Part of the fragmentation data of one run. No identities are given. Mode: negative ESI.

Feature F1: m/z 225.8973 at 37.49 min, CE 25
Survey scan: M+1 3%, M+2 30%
1) 202.0788, 100
2) 135.9018, 46
3) 91.9118, 26
4) 202.1011, 10
5) 136.9096, 8

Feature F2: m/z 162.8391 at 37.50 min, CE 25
1) 162.8390, 100
2) 118.9922, 70
3) 150.9363, 23
4) 150.9422, 19
5) 55.9461, 15
6) 103.1218, 15

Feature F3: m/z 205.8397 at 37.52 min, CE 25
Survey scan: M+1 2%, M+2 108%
1) 202.0788, 100
2) 125.8730, 66
3) 160.8420, 14
4) 202.1012, 10
5) 161.8498, 6
6) 202.1074, 5

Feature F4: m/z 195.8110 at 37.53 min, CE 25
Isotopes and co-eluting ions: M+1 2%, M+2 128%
1) 160.8420, 100
2) 195.8110, 46
3) 173.5475, 6

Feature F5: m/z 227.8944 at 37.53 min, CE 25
1) 202.0788, 100
2) 137.8989, 14
3) 202.1011, 10
4) 202.0505, 8
5) 93.9088, 5

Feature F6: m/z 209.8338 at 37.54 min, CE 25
1) 202.0788, 100
2) 127.8700, 13
3) 202.1011, 10
4) 129.8671, 6
5) 202.0315, 4

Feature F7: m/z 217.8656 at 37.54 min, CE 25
1) 202.0788, 100
2) 127.8700, 31
3) 202.1011, 10
4) 202.0504, 7

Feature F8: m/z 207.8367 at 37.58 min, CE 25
1) 202.0788, 100
2) 127.8700, 22
3) 202.1011, 10
4) 125.8730, 9
5) 101.9405, 9
6) 162.8389, 7
7) 145.9308, 6
8) 202.0444, 6
9) 163.8470, 6
10) 117.9356, 6
11) 202.0502, 5
12) 202.1074, 4

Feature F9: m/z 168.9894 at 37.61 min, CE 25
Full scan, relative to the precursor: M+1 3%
1) 168.9893, 100
2) 73.3763, 3
3) 145.1598, 3
4) 59.0543, 3
5) 58.4132, 3
6) 67.6718, 3
7) 82.3593, 3
8) 64.4948, 3

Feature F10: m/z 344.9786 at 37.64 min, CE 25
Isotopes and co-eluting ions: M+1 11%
1) 202.0788, 100
2) 202.1011, 11
3) 202.0434, 6
4) 202.1075, 5

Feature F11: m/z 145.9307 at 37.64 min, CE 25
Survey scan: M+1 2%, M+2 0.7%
1) 102.9484, 100
2) 51.6831, 62
3) 53.8072, 62
4) 101.1822, 62
5) 57.0959, 60
6) 69.1594, 60
7) 127.9817, 56
8) 80.6144, 55

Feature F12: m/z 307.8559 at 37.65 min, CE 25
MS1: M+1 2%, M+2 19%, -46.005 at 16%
1) 202.0788, 100
2) 217.8607, 10
3) 202.1011, 9
4) 202.1076, 5
5) 173.8706, 5
6) 202.8869, 4

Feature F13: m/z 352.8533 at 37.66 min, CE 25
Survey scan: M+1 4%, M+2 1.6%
1) 202.0788, 100
2) 146.9384, 12
3) 202.1013, 9
4) 102.9485, 7
5) 174.8786, 6
6) 202.1075, 5
7) 218.8685, 4
8) 190.9287, 4

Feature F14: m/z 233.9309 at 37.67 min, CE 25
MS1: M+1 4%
1) 202.0788, 100
2) 202.1011, 10
3) 202.0504, 8
4) 143.9352, 7
5) 99.9452, 7
6) 202.1074, 4

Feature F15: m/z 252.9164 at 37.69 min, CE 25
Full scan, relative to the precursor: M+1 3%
1) 202.0788, 100
2) 106.9434, 11
3) 202.1011, 10
4) 202.0502, 9
5) 61.9879, 5
6) 202.1138, 4

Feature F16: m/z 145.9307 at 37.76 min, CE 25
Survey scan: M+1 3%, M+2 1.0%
1) 101.0606, 100
2) 87.0086, 77
3) 83.0498, 76
4) 121.8480, 59

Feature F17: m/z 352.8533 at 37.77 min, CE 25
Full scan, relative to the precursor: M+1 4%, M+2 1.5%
1) 202.0788, 100
2) 202.1011, 9
3) 202.0502, 8
4) 146.9384, 7
5) 102.9485, 6

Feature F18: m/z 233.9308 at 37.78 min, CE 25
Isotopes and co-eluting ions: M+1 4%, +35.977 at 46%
1) 202.0788, 100
2) 202.1011, 11
3) 99.9453, 8
4) 143.9352, 6

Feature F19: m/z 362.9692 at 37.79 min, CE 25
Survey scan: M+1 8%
1) 202.0788, 100
2) 318.9799, 17
3) 168.9893, 17
4) 202.1010, 10
5) 118.9923, 6
6) 202.1075, 4

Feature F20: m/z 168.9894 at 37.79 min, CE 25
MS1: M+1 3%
1) 168.9894, 100
2) 118.0926, 2
3) 88.0843, 2
4) 58.9688, 2

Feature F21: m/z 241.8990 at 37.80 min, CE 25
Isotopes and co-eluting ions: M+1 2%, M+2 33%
1) 202.0788, 100
2) 103.9199, 27
3) 213.9166, 17
4) 149.9130, 12
5) 195.9061, 9
6) 202.1011, 9
7) 202.0434, 7
8) 202.1076, 5
9) 202.8878, 4

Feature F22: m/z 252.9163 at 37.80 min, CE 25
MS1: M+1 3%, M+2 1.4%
1) 202.0788, 100
2) 106.9434, 21
3) 202.1011, 10
4) 61.9879, 9
5) 202.0505, 7

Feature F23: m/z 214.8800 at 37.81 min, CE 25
1) 202.0788, 100
2) 202.1011, 9
3) 186.8977, 8
4) 122.8939, 8
5) 202.1075, 5

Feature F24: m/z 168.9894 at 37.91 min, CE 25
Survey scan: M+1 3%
1) 168.9894, 100
2) 165.1058, 3
3) 71.0157, 3
4) 90.9841, 3
5) 153.1049, 3

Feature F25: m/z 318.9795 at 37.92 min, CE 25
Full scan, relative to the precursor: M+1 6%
1) 202.0788, 100
2) 168.9893, 67
3) 318.9797, 45
4) 118.9923, 27
5) 202.1009, 10
6) 202.1075, 6

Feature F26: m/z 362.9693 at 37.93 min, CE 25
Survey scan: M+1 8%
1) 202.0788, 100
2) 318.9801, 16
3) 168.9893, 15
4) 202.1012, 10
5) 202.1079, 6
6) 202.0433, 4

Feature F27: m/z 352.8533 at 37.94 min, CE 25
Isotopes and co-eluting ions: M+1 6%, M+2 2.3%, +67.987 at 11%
1) 202.0788, 100
2) 202.1011, 11
3) 146.9384, 10
4) 102.9485, 8
5) 218.8687, 7
6) 174.8785, 6
7) 202.1075, 4

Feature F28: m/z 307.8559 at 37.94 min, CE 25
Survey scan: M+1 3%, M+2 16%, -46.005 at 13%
1) 202.0788, 100
2) 202.1010, 9
3) 217.8608, 9
4) 202.1075, 4
5) 173.8706, 4

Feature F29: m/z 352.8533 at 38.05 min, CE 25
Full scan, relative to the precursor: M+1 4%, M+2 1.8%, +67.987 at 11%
1) 202.0788, 100
2) 202.1012, 11
3) 146.9384, 11
4) 102.9485, 7
5) 174.8786, 6
6) 202.1074, 6
7) 218.8686, 4

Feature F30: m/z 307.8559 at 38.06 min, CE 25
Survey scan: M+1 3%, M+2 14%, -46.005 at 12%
1) 202.0788, 100
2) 202.1012, 11
3) 217.8607, 7
4) 202.1074, 5
5) 189.8654, 5

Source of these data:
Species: Homo sapiens
MS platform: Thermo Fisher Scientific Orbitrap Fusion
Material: infant stool
Extract: methanol
Clinical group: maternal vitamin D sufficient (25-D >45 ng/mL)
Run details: sample source: Infant Stool MS Ionization; vitamin d status: High; chromatography: Reversed phase; Phenomenex Luna C18 (100 mm x 1 mm, 3-micron, 100 angstrom Pore)
Title: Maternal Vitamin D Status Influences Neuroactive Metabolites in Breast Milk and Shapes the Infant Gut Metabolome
